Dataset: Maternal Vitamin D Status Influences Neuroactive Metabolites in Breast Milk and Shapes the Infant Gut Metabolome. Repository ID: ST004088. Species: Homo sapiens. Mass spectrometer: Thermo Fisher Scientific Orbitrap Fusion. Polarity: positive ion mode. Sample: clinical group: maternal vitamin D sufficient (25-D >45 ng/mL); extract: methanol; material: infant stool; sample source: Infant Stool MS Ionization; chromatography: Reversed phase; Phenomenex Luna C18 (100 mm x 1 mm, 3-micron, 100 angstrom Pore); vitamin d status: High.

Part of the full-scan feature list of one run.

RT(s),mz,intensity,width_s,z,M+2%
1922,373.322,4.2e4,8,-,-
1922,423.252,3.7e4,5,-,-
1922,531.408,3.5e4,7,-,-
1922,388.342,3.2e4,6,-,-
1922,641.478,1.0e5,8,-,-
1922,409.272,4.0e4,11,-,-
1922,591.498,3.4e4,11,1,-
1922,548.442,2.6e4,7,-,-
1922,537.535,1.8e4,4,-,-
1922,639.556,1.7e4,6,-,-
1922,617.480,1.5e4,10,1,-
1924,121.966,1.9e4,8,-,-
1926,429.369,1.5e4,7,1,-
1929,112.018,7.2e4,5,-,-
1934,121.966,3.1e4,6,-,-
1934,111.522,2.0e4,12,-,-
1935,112.018,8.3e4,4,-,-
1940,121.966,2.6e4,14,-,-
1941,565.566,2.5e4,10,1,-
1941,639.556,2.3e4,6,-,-
1941,550.628,1.9e4,5,1,-
1943,112.018,8.0e4,3,-,-
1944,156.991,3.3e4,16,-,-
1945,100.510,3.3e4,9,-,-
1948,112.018,7.4e4,5,-,-
1950,146.980,8.5e4,2,-,-
1950,413.266,1.7e4,4,-,-
1952,112.018,7.3e4,4,-,-
1953,146.980,7.3e4,2,1,-
1955,437.236,1.8e4,7,-,-
1955,641.571,1.5e4,4,-,-
1956,217.105,5.6e4,28,-,-
1956,184.002,2.2e4,9,-,-
1956,239.149,1.8e4,9,-,-
1956,635.449,1.7e4,12,-,-
1956,167.986,1.6e4,9,-,-
1956,141.983,8.1e4,6,1,-
1956,165.991,4.8e4,9,-,-
1957,644.590,3.6e4,8,-,-
1957,121.966,3.4e4,9,-,-
1957,547.439,2.5e4,5,-,-
1957,115.964,2.2e4,7,-,-
1958,146.980,1.0e5,10,-,-
1958,391.284,8.5e4,14,1,-
1958,603.492,6.5e4,11,-,-
1958,100.510,4.5e4,3,-,-
1958,604.486,4.4e4,8,-,-
1958,388.342,3.6e4,8,-,-
1958,186.222,1.7e4,9,-,-
1958,166.098,1.7e4,9,-,-
1958,144.982,1.2e5,3,-,-
1959,112.018,1.0e5,4,-,-
1959,338.342,9.6e4,4,-,-
1959,247.167,7.2e4,4,-,-
1959,596.597,4.4e4,6,-,-
1959,349.183,4.1e4,5,-,-
1959,184.986,3.8e4,4,-,-
1959,393.209,2.8e4,4,1,-
1959,207.124,2.7e4,6,-,-
1959,111.522,2.4e4,4,-,-
1959,114.091,2.1e4,10,-,-
1959,195.123,2.1e4,3,-,-
1959,144.066,2.1e4,4,-,-
1959,132.102,1.8e4,4,-,-
1959,171.149,1.7e4,9,-,-
1960,115.964,1.8e4,4,-,-
1962,547.439,2.3e4,3,-,-
1963,207.018,4.4e4,4,-,-
1963,156.991,3.7e4,5,-,-
1963,115.964,2.1e4,7,-,-
1963,209.013,1.8e4,4,-,-
1963,411.797,1.6e4,2,-,-
1963,166.098,1.5e4,2,-,-
1963,141.983,7.4e4,5,-,-
1963,596.597,6.4e4,5,1,10
1963,550.628,2.5e4,4,-,-
1966,132.102,1.6e4,5,-,-
1968,146.980,9.5e4,4,-,-
1968,261.131,7.2e4,10,-,-
1968,305.157,6.2e4,10,1,-
1968,312.326,2.1e4,3,-,-
1968,591.498,2.1e4,4,-,-
1969,112.018,8.2e4,2,-,-
1970,146.980,8.3e4,3,-,-
1970,173.078,2.4e4,44,-,-
1973,146.980,8.4e4,8,-,-
1973,217.105,3.7e4,24,-,-
1973,114.091,1.8e4,8,-,-
1974,139.988,1.1e5,1,-,-
1977,111.522,2.1e4,4,-,-
1977,144.066,1.6e4,3,-,-
1981,531.408,2.4e4,3,-,-
1983,112.018,9.3e4,2,-,-
1983,146.980,8.0e4,5,-,-
1983,100.510,3.9e4,3,-,-
1983,115.964,1.9e4,11,-,-
1983,111.522,1.9e4,8,-,-
1987,100.510,3.1e4,3,-,-
1989,112.018,6.2e4,4,-,-
1992,565.566,2.2e4,9,-,-
1992,639.556,2.2e4,4,-,-
1992,550.629,2.1e4,6,1,-
1993,111.020,1.3e5,3,-,-
1993,531.408,2.3e4,3,-,-
1993,591.498,1.6e4,4,1,-
1994,112.018,9.2e4,2,-,-
1994,603.482,7.8e4,4,1,-
1994,643.587,6.5e4,6,-,-
1994,100.510,3.5e4,3,-,-
1994,379.239,3.1e4,4,2,-
1994,184.986,2.9e4,2,-,-
1994,547.439,2.5e4,4,1,-
1994,115.964,1.8e4,3,-,-
1994,411.797,1.8e4,6,-,-
1997,144.982,9.9e4,3,-,-
1999,111.020,1.2e5,4,-,-
2001,144.982,1.1e5,8,-,-
2001,603.483,6.3e4,3,1,12
2001,547.439,3.5e4,2,-,-
2001,217.105,2.4e4,3,-,-
2001,641.478,1.8e4,3,-,-
2001,531.408,1.8e4,3,-,-
2004,124.087,1.0e5,9,-,-
2005,136.022,1.2e5,7,-,-
2005,203.081,8.5e4,373,-,-
2006,565.566,1.7e4,3,-,-
2009,100.510,2.1e4,3,-,-
2009,139.988,8.7e4,2,-,-
2010,111.020,1.0e5,2,-,-
2014,591.498,1.5e4,5,-,-
2014,162.076,5.2e4,5,-,-
2014,100.510,3.7e4,2,-,-
2014,217.105,3.2e4,2,-,-
2014,305.157,3.2e4,5,1,-
2014,184.986,3.1e4,2,-,-
2014,373.322,2.5e4,3,-,-
2014,111.522,1.9e4,2,-,-
2014,639.556,1.5e4,6,-,-
2014,228.196,1.5e4,2,-,-
2016,136.022,1.2e5,7,-,-
2016,139.988,1.1e5,3,-,-
2016,643.587,6.1e4,5,1,-
2016,141.983,4.9e4,4,1,-
2016,391.284,4.3e4,2,-,-
2016,207.018,3.4e4,4,1,-
2016,165.991,3.0e4,4,-,-
2016,547.439,2.8e4,6,1,-
2016,259.190,2.8e4,5,-,-
2016,156.991,2.5e4,4,-,-
2016,379.239,2.4e4,2,-,-
2016,429.373,2.2e4,2,-,-
2016,409.272,1.8e4,2,-,-
2016,531.408,1.8e4,4,-,-
2016,115.964,1.6e4,4,-,-
2016,550.628,1.6e4,4,1,-
2016,641.478,1.6e4,5,-,-
2016,433.298,1.6e4,4,-,-
2016,641.571,1.5e4,4,-,-
2016,184.002,1.5e4,5,-,-
2017,112.018,6.0e4,2,-,-
2021,136.022,1.0e5,4,-,-
2021,184.986,1.8e4,7,-,-
2023,111.020,1.1e5,2,-,-
2025,111.020,1.1e5,4,-,-
2025,217.105,2.7e4,2,-,-
2025,388.342,2.2e4,4,1,-
2025,391.284,4.9e4,2,1,-
2025,259.190,3.8e4,2,1,-
2025,429.373,3.1e4,2,1,-
2025,379.239,2.4e4,2,-,-
2025,184.002,2.3e4,2,-,-
2025,531.408,2.2e4,3,-,-
2025,115.964,2.1e4,2,-,-
2025,639.556,2.1e4,3,-,-
2025,409.272,2.1e4,2,-,-
2025,577.480,1.8e4,3,-,-
2025,591.498,1.8e4,3,-,-
2025,550.628,1.8e4,6,1,-
2025,416.373,1.6e4,5,1,-
2025,433.298,1.6e4,7,-,-
2025,565.567,1.6e4,6,-,-
2026,100.510,2.6e4,7,-,-
2028,202.078,2.7e4,431,-,-
2032,111.020,1.1e5,2,-,-
2034,124.087,5.7e4,7,-,-
2034,141.983,3.3e4,3,-,-
2035,111.020,6.1e4,3,-,-
2036,111.020,1.1e5,2,-,-
2036,124.087,8.0e4,2,-,-
2036,261.131,3.1e4,14,-,-
2038,100.510,3.1e4,4,-,-
2038,184.986,2.0e4,9,-,-
2040,156.991,2.0e4,8,-,-
2041,555.498,5.4e4,5,-,-
2041,391.284,4.4e4,7,1,-
2041,259.190,3.1e4,7,-,-
2041,577.480,2.9e4,7,-,-
2041,429.373,2.4e4,6,1,-
2041,531.408,1.9e4,7,1,-
2041,124.087,9.9e4,3,1,-
